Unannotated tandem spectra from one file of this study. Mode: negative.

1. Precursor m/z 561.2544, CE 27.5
Mass,Abund
59.014,0.024
99.045,0.028
141.056,0.030
153.092,0.737
154.095,0.025
197.082,1.000
198.085,0.030
561.254,0.095

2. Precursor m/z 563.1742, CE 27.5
Mass,Abund
59.014,0.040
71.014,0.058
73.029,0.025
85.029,0.024
101.024,0.039
107.050,0.022
133.029,0.192
134.037,0.083
135.045,1.000
136.048,0.024
161.024,0.485
179.035,0.634
509.202,0.028
563.176,0.689

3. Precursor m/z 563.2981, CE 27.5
Mass,Abund
59.014,0.595
61.988,1.000
130.068,0.403
177.791,0.422
277.216,0.550
427.323,0.437
471.348,0.556

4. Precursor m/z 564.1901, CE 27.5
Mass,Abund
59.014,1.000
61.988,0.127
75.009,0.026
119.050,0.023
137.061,0.216
148.044,0.034
160.040,0.026
174.056,0.034
184.077,0.025
216.102,0.049
242.081,0.042
249.082,0.026
250.091,0.021
264.105,0.076
290.085,0.042
296.133,0.022
308.095,0.049
322.112,0.032
326.107,0.037
340.122,0.267
350.106,0.026
382.132,0.152
400.141,0.038
446.163,0.027
564.190,0.235

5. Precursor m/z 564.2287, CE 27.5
Mass,Abund
59.014,0.059
61.988,1.000
161.024,0.033
520.154,0.032

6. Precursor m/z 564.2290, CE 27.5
Mass,Abund
59.014,0.024
61.988,1.000
161.024,0.050
162.028,0.020
175.040,0.021
520.154,0.022
521.163,0.022

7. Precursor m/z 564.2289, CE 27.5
Mass,Abund
59.014,0.359
61.988,1.000
102.056,0.021
133.029,0.026
135.045,0.023
145.054,0.036
150.056,0.033
160.077,0.031
161.024,0.062
162.028,0.029
164.072,0.024
178.087,0.055
180.067,0.037
188.072,0.032
195.066,0.156
202.087,0.038
220.097,0.047
324.109,0.020
520.152,0.035

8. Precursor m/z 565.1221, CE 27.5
Mass,Abund
59.014,0.047
61.988,0.020
71.014,0.054
79.957,0.029
85.029,0.024
96.960,1.000
101.024,0.032
139.004,0.026
151.004,0.024
152.012,0.020
153.092,0.045
160.016,0.020
166.027,0.074
167.035,0.020
181.050,0.099
373.127,0.028
388.152,0.026
403.176,0.304
433.279,0.028

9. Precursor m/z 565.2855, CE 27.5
Mass,Abund
72.993,0.021
75.009,1.000

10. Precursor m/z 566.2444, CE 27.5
Mass,Abund
61.988,1.000

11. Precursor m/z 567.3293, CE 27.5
Mass,Abund
59.014,0.022
61.988,0.129
305.211,0.022
409.275,0.029
423.291,0.022
425.306,0.022
439.321,0.709
440.324,0.056
441.337,0.024
485.326,1.000
486.329,0.087
567.330,0.574

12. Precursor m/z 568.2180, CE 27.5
Mass,Abund
59.014,0.849
61.988,0.052
119.050,0.058
135.045,0.044
147.045,0.025
158.061,0.041
160.040,0.077
161.048,0.022
162.056,0.020
164.072,0.020
174.056,0.062
175.064,0.063
176.071,0.224
178.051,0.118
190.087,0.078
208.097,0.053
222.113,0.103
254.119,0.027
296.129,0.051
328.155,0.037
340.118,0.057
372.144,1.000
373.148,0.067
390.155,0.096
432.166,0.190
526.206,0.057
568.218,0.489

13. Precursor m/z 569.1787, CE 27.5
Mass,Abund
69.034,0.124
134.037,0.140
153.092,0.563
193.050,0.104
197.081,1.000
215.093,0.099
287.055,0.079
392.740,0.070
421.276,0.103
501.576,0.069
563.200,0.070

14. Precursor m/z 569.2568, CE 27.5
Mass,Abund
61.988,0.058
99.926,0.145
100.934,0.047
115.921,1.000
116.921,0.026
116.929,0.035
152.996,0.021
255.233,0.022
256.236,0.050
469.329,0.035
484.279,0.036
569.257,0.784

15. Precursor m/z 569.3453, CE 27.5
Mass,Abund
59.014,0.785
61.988,0.042
152.996,0.017
427.321,0.022
467.308,0.029
469.332,0.229
470.336,0.020
487.342,0.735
488.347,0.080
569.345,1.000

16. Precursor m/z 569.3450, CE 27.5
Mass,Abund
61.988,0.052
437.306,0.030
469.335,0.143
487.342,0.973
488.345,0.105
569.345,1.000

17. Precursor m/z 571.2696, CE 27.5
Mass,Abund
61.988,0.038
78.959,0.220
96.970,0.050
99.926,0.123
100.933,0.045
115.921,1.000
116.921,0.031
116.929,0.047
152.996,0.286
223.001,0.031
241.012,0.076
255.232,0.200
315.048,0.040
471.347,0.025
571.276,0.992

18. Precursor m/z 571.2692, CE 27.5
Mass,Abund
61.988,0.036
78.959,0.187
96.969,0.045
99.926,0.104
100.934,0.043
115.921,1.000
116.921,0.027
116.929,0.048
128.901,0.029
152.996,0.271
223.001,0.020
241.012,0.051
255.233,0.166
315.048,0.030
571.276,0.948

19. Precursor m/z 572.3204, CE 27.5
Mass,Abund
59.014,0.086
61.988,1.000
469.334,0.029
487.344,0.053
572.319,0.783

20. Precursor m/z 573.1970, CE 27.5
Mass,Abund
61.988,0.040
96.960,0.034
134.037,0.026
135.045,0.845
136.048,0.025
161.024,0.037
179.035,1.000
180.038,0.034

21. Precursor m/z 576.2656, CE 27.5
Mass,Abund
61.988,1.000
285.040,0.078

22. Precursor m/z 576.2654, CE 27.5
Mass,Abund
61.988,1.000
516.286,0.026

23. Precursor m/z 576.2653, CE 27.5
Mass,Abund
61.988,1.000
516.288,0.050

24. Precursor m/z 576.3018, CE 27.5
Mass,Abund
61.988,1.000
80.965,0.096
94.981,0.025

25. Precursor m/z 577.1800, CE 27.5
Mass,Abund
78.959,0.027
79.957,0.026
96.960,1.000

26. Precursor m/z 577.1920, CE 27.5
Mass,Abund
59.014,0.030
85.030,0.043
93.034,0.036
173.045,0.027
191.056,1.000
192.059,0.025
337.093,0.253
338.096,0.022

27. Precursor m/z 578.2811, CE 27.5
Mass,Abund
61.988,1.000

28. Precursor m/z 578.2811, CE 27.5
Mass,Abund
61.988,1.000

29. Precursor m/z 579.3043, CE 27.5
Mass,Abund
59.014,0.020
61.988,1.000
277.217,0.043
278.220,0.056
279.223,0.034
505.302,0.032

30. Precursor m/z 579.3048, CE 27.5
Mass,Abund
61.988,1.000
78.959,0.021
277.217,0.030
278.220,0.032
279.223,0.022
505.302,0.041

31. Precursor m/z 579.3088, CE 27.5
Mass,Abund
61.988,1.000
69.959,0.611
78.958,0.628
283.269,0.708
306.843,0.720
404.468,0.674
456.327,0.760
517.105,0.754

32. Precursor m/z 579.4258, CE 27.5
Mass,Abund
59.014,0.040
78.959,0.035
80.965,0.090
94.981,0.025
141.128,0.023
164.986,0.021
171.103,0.040
225.008,0.021
255.232,0.021
269.210,0.036
273.185,0.031
281.248,0.127
287.222,1.000
288.226,0.060
291.196,0.037
309.207,0.037
506.325,0.105
579.426,0.244

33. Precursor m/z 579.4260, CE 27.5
Mass,Abund
59.014,0.025
78.959,0.030
80.965,0.090
141.128,0.025
171.103,0.040
225.008,0.021
269.212,0.036
273.185,0.030
281.248,0.127
285.207,0.021
287.222,1.000
288.226,0.050
291.196,0.042
309.207,0.041
506.324,0.082
579.426,0.219

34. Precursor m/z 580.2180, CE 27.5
Mass,Abund
59.014,1.000
61.988,0.026
116.051,0.025
118.066,0.034
119.050,0.026
137.061,0.228
147.045,0.040
164.072,0.025
174.056,0.022
176.071,0.041
178.051,0.022
248.108,0.024
280.134,0.052
306.113,0.062
324.123,0.038
338.140,0.037
342.133,0.024
356.150,0.127
366.133,0.020
398.160,0.097
410.143,0.023
416.170,0.024
580.218,0.174

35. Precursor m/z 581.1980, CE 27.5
Mass,Abund
59.014,0.029
61.988,1.000
518.203,0.049

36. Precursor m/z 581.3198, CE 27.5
Mass,Abund
61.988,1.000
279.232,0.036
280.236,0.043
281.239,0.026
507.317,0.026

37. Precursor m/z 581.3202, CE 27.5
Mass,Abund
61.988,1.000
279.233,0.023
507.318,0.025

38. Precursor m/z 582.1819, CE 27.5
Mass,Abund
61.988,1.000

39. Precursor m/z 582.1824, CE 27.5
Mass,Abund
61.988,1.000

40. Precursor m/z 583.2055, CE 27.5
Mass,Abund
59.014,0.038
61.988,0.036
79.957,0.026
96.960,1.000

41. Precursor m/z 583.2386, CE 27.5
Mass,Abund
59.014,0.027
71.014,0.033
91.019,0.026
96.960,0.025
101.024,0.020
109.029,0.552
134.037,0.043
135.045,0.081
153.019,1.000
154.022,0.023
161.024,0.036
179.035,0.044
193.050,0.055
583.238,0.668

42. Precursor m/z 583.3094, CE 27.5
Mass,Abund
59.014,1.000
68.996,0.054
88.988,0.036
96.993,0.064
97.029,0.021
112.985,0.051
125.009,0.022
141.017,0.627
155.020,0.025
245.051,0.036
277.217,0.077
359.219,0.039
373.223,0.025
391.198,0.026
433.244,0.024
463.253,0.038
471.348,0.050
555.329,0.048

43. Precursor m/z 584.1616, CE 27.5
Mass,Abund
61.988,1.000

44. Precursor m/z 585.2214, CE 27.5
Mass,Abund
78.959,0.034
79.957,0.030
96.960,1.000

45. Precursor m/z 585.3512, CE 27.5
Mass,Abund
61.988,1.000
78.959,0.031
283.265,0.020
511.350,0.020

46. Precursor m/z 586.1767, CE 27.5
Mass,Abund
61.988,1.000

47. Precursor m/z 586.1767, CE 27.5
Mass,Abund
61.988,1.000

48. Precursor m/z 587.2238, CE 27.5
Mass,Abund
61.988,1.000
115.921,0.045

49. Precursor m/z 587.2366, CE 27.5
Mass,Abund
78.959,0.053
79.957,0.026
96.960,1.000

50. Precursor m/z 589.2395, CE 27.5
Mass,Abund
59.014,0.033
61.988,1.000

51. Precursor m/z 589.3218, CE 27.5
Mass,Abund
75.009,1.000

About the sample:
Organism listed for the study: Osmanthus fragrans
MS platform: Q Exactive
Project: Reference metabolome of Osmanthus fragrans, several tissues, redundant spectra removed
